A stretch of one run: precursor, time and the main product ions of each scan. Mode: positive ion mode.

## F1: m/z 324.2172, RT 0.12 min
149.020 = 100 / 205.080 = 29 / 279.152 = 47 / 307.166 = 5

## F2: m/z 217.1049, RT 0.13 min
54.987 = 2 / 98.976 = 25 / 113.061 = 2 / 155.069 = 3 / 157.015 = 13 / 199.093 = 3 / 217.104 = 100

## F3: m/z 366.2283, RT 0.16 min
88.076 = 47 / 88.113 = 100 / 366.228 = 12

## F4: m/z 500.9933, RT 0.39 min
104.992 = 19 / 172.978 = 11 / 186.994 = 77 / 254.982 = 48 / 255.071 = 7 / 268.997 = 100 / 336.985 = 13 / 350.999 = 7
418.988 = 41 / 419.077 = 7 / 433.002 = 33 / 500.990 = 78

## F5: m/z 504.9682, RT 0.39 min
104.992 = 30 / 186.994 = 79 / 258.956 = 6 / 268.997 = 100 / 422.962 = 63 / 504.964 = 29

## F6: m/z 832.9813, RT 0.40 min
186.994 = 11 / 268.997 = 66 / 351.000 = 12 / 422.961 = 3 / 433.002 = 54 / 515.006 = 75 / 586.967 = 6 / 597.008 = 5
668.973 = 28 / 750.973 = 6 / 832.979 = 100

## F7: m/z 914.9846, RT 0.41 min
186.993 = 6 / 268.998 = 45 / 351.001 = 8 / 433.003 = 56 / 515.006 = 47 / 586.970 = 3 / 597.009 = 33 / 668.972 = 10
679.013 = 7 / 750.973 = 19 / 832.979 = 6 / 854.979 = 3 / 914.979 = 100

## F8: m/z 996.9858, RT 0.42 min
268.998 = 23 / 351.000 = 8 / 433.002 = 34 / 515.006 = 63 / 597.010 = 12 / 668.970 = 6 / 679.014 = 22 / 750.971 = 3
761.009 = 3 / 832.981 = 15 / 914.979 = 3 / 996.983 = 100

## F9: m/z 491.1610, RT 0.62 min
379.162 = 6 / 409.162 = 100 / 431.140 = 12 / 491.162 = 7

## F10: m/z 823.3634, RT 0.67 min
409.160 = 33 / 437.192 = 100 / 823.366 = 24

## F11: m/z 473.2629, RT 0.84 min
59.063 = 66 / 88.079 = 3 / 473.265 = 100

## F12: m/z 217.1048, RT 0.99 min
98.976 = 27 / 128.062 = 3 / 156.934 = 2 / 157.017 = 10 / 173.077 = 2 / 174.939 = 2 / 199.149 = 1 / 217.104 = 100

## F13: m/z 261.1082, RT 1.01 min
98.977 = 100 / 99.980 = 30 / 140.001 = 21 / 140.961 = 6 / 140.978 = 7 / 141.005 = 23 / 141.039 = 9 / 158.995 = 21
159.033 = 20 / 159.998 = 14 / 160.037 = 35 / 178.050 = 7 / 200.058 = 7 / 201.061 = 13 / 219.074 = 10 / 261.107 = 77

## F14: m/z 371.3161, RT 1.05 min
57.072 = 12 / 59.062 = 63 / 71.089 = 8 / 83.049 = 10 / 101.060 = 35 / 111.045 = 63 / 129.055 = 100 / 147.065 = 48
259.188 = 27 / 268.263 = 78 / 310.903 = 18 / 326.312 = 12 / 355.068 = 10

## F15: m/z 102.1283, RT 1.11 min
60.047 = 96 / 60.084 = 26 / 102.129 = 100

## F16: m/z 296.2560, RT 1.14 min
121.028 = 4 / 149.023 = 79 / 184.018 = 6 / 205.086 = 11 / 279.161 = 14 / 279.178 = 7 / 296.255 = 100

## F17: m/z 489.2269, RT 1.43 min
79.055 = 2 / 105.070 = 46 / 119.048 = 10 / 203.108 = 4 / 229.085 = 5 / 249.109 = 2 / 265.105 = 2 / 293.099 = 5
368.849 = 3 / 369.171 = 11 / 383.145 = 7 / 489.226 = 100

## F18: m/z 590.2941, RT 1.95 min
327.289 = 5 / 473.263 = 52 / 532.336 = 100 / 590.294 = 92

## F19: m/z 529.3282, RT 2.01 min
86.098 = 2 / 104.108 = 12 / 105.114 = 1 / 162.948 = 3 / 180.959 = 1 / 181.023 = 1 / 184.077 = 2 / 236.984 = 1
240.102 = 2 / 286.940 = 2 / 290.938 = 1 / 296.055 = 2 / 309.216 = 1 / 327.288 = 4 / 327.317 = 1 / 366.185 = 2
445.205 = 5 / 446.196 = 1 / 489.229 = 3 / 490.789 = 1 / 492.274 = 6 / 492.340 = 14 / 493.299 = 1 / 493.345 = 1
499.793 = 8 / 500.297 = 1 / 527.618 = 3 / 529.329 = 100

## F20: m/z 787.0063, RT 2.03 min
473.262 = 25 / 532.335 = 100 / 533.339 = 15 / 787.009 = 11

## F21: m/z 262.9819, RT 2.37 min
82.999 = 10 / 101.008 = 27 / 104.993 = 78 / 128.952 = 9 / 142.974 = 14 / 143.018 = 23 / 143.054 = 28 / 159.070 = 6
161.065 = 6 / 161.076 = 6 / 180.977 = 29 / 203.110 = 22 / 262.980 = 100

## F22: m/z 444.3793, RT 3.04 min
59.063 = 79 / 88.112 = 6 / 185.118 = 3 / 311.294 = 5 / 427.378 = 5 / 444.378 = 100

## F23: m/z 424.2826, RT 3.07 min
71.090 = 2 / 89.060 = 2 / 96.993 = 4 / 133.084 = 3 / 155.009 = 3 / 237.149 = 42 / 239.144 = 15 / 252.133 = 2
265.142 = 2 / 266.150 = 10 / 323.223 = 5 / 338.097 = 2 / 341.236 = 10 / 378.282 = 4 / 407.343 = 4 / 422.264 = 16
424.281 = 100

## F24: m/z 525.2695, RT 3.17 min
213.003 = 8 / 391.211 = 18 / 465.247 = 100 / 525.268 = 26

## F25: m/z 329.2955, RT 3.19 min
57.079 = 2 / 80.974 = 4 / 84.088 = 3 / 98.985 = 40 / 128.955 = 2 / 149.023 = 3 / 174.992 = 16 / 176.988 = 6
205.083 = 3 / 247.007 = 4 / 250.999 = 7 / 252.996 = 20 / 255.115 = 2 / 262.978 = 3 / 270.140 = 5 / 329.293 = 100

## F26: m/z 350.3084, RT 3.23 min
98.063 = 3 / 151.095 = 2 / 333.298 = 2 / 350.305 = 100

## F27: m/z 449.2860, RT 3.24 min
104.992 = 9 / 315.224 = 9 / 367.280 = 100 / 389.261 = 39

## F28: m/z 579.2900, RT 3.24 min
301.140 = 100

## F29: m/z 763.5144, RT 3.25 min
309.206 = 16 / 327.219 = 8 / 383.243 = 15 / 401.256 = 13 / 419.222 = 4 / 635.485 = 22 / 653.499 = 21 / 704.090 = 1
727.536 = 26 / 733.480 = 2 / 763.515 = 100

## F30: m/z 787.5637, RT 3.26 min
309.209 = 25 / 327.218 = 9 / 383.246 = 11 / 401.257 = 8 / 443.266 = 100 / 635.485 = 14 / 653.498 = 10 / 695.509 = 14
727.537 = 30 / 787.555 = 73

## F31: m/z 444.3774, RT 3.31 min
59.063 = 57 / 100.112 = 8 / 309.209 = 33 / 310.212 = 100 / 311.292 = 8 / 324.228 = 7 / 327.221 = 8 / 328.223 = 30
384.249 = 14 / 444.378 = 65

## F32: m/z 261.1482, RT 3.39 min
98.976 = 100 / 99.978 = 13 / 99.990 = 7 / 116.985 = 6 / 140.002 = 24 / 141.004 = 14 / 158.994 = 17 / 159.032 = 25
159.998 = 7 / 160.034 = 26 / 178.049 = 5 / 200.060 = 7 / 200.971 = 9

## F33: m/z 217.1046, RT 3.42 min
55.057 = 1 / 98.974 = 22 / 98.984 = 8 / 157.014 = 17 / 173.080 = 3 / 217.104 = 100

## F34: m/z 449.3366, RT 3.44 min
59.062 = 100 / 449.336 = 78

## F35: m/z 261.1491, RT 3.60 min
98.975 = 100 / 99.977 = 14 / 116.982 = 8 / 140.001 = 48 / 141.004 = 25 / 141.037 = 5 / 158.996 = 12 / 159.032 = 26
159.997 = 7 / 160.035 = 28 / 177.040 = 5 / 201.067 = 27 / 202.917 = 8 / 220.089 = 23

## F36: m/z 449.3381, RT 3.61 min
59.062 = 100 / 149.021 = 13 / 449.334 = 28

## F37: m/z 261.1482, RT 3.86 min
54.988 = 6 / 98.976 = 100 / 99.980 = 31 / 116.987 = 11 / 140.001 = 29 / 141.005 = 28 / 158.993 = 9 / 159.002 = 6
159.032 = 29 / 159.996 = 10 / 160.037 = 26 / 177.041 = 11 / 178.047 = 8 / 178.965 = 5 / 200.934 = 6 / 201.022 = 5
201.062 = 18

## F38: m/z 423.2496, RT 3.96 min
88.115 = 1 / 123.042 = 1 / 127.086 = 2 / 149.020 = 2 / 154.932 = 1 / 156.944 = 1 / 185.038 = 1 / 214.989 = 5
233.002 = 2 / 256.916 = 1 / 258.978 = 1 / 265.038 = 2 / 296.961 = 1 / 297.010 = 2 / 302.984 = 2 / 316.003 = 5
340.935 = 3 / 362.835 = 1 / 362.880 = 1 / 362.928 = 9 / 362.967 = 8 / 362.995 = 1 / 363.150 = 2 / 363.178 = 1
365.105 = 1 / 405.376 = 1 / 406.365 = 4 / 423.249 = 100

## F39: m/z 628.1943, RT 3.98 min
223.062 = 23 / 241.073 = 5 / 266.997 = 19 / 281.050 = 14 / 285.008 = 5 / 297.079 = 7 / 341.016 = 16 / 355.069 = 88
371.100 = 100 / 429.084 = 12 / 445.118 = 24 / 593.159 = 9 / 611.166 = 9 / 628.192 = 43

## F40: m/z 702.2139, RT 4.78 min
223.062 = 17 / 266.997 = 13 / 281.050 = 21 / 285.009 = 3 / 297.081 = 12 / 299.060 = 4 / 315.091 = 4 / 341.016 = 28
355.068 = 77 / 359.027 = 5 / 371.099 = 69 / 429.086 = 50 / 445.118 = 48 / 519.136 = 4 / 651.138 = 3 / 667.172 = 13
702.210 = 100

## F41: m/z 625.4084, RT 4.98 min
105.069 = 24 / 119.047 = 1 / 185.094 = 1 / 519.324 = 2 / 565.210 = 1 / 607.380 = 3 / 625.406 = 100

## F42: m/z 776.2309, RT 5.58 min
149.043 = 2 / 221.084 = 2 / 223.065 = 8 / 266.998 = 5 / 281.050 = 19 / 285.007 = 2 / 297.084 = 10 / 341.016 = 16
355.069 = 44 / 359.026 = 5 / 371.101 = 39 / 415.041 = 3 / 429.089 = 21 / 445.119 = 22 / 503.102 = 7 / 519.137 = 8
741.201 = 13 / 776.230 = 100

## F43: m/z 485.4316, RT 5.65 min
59.062 = 54 / 485.427 = 100

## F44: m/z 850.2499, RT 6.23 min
221.082 = 2 / 223.061 = 4 / 266.998 = 3 / 281.050 = 9 / 297.081 = 4 / 299.060 = 3 / 341.016 = 9 / 355.068 = 39
359.026 = 3 / 371.100 = 33 / 415.033 = 2 / 429.086 = 16 / 445.117 = 20 / 463.129 = 2 / 503.105 = 6 / 519.136 = 4
556.503 = 27 / 577.123 = 6 / 593.152 = 2 / 680.498 = 18 / 739.568 = 9 / 740.573 = 3 / 790.490 = 4 / 815.213 = 15
820.488 = 2 / 850.248 = 100

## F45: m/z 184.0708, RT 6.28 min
56.053 = 3 / 60.083 = 3 / 71.074 = 10 / 80.975 = 4 / 83.000 = 2 / 86.098 = 21 / 98.984 = 17 / 101.010 = 4
124.999 = 39 / 166.061 = 5 / 184.073 = 100

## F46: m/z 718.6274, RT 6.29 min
124.999 = 5 / 184.072 = 100 / 185.075 = 32 / 700.579 = 6

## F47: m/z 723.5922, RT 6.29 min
184.073 = 10 / 185.076 = 3 / 510.523 = 2 / 516.516 = 1 / 540.532 = 14 / 664.522 = 33 / 723.596 = 100

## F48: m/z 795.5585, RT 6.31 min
198.973 = 6 / 262.050 = 67 / 792.958 = 3 / 795.562 = 100

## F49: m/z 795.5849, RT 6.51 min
579.532 = 100 / 778.555 = 12 / 795.582 = 10

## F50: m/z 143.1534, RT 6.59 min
59.061 = 12 / 59.067 = 7 / 60.054 = 4 / 84.080 = 3 / 101.113 = 10 / 102.091 = 6 / 143.153 = 100

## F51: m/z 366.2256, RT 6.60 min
88.077 = 20 / 88.113 = 100 / 366.227 = 4

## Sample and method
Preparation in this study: Serum lipid extraction.
Study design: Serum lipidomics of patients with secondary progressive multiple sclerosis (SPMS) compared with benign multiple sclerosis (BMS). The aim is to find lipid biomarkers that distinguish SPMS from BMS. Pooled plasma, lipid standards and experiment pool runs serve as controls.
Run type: standard
Material: lipid standards
Method: LC-QTOF positive mode
Data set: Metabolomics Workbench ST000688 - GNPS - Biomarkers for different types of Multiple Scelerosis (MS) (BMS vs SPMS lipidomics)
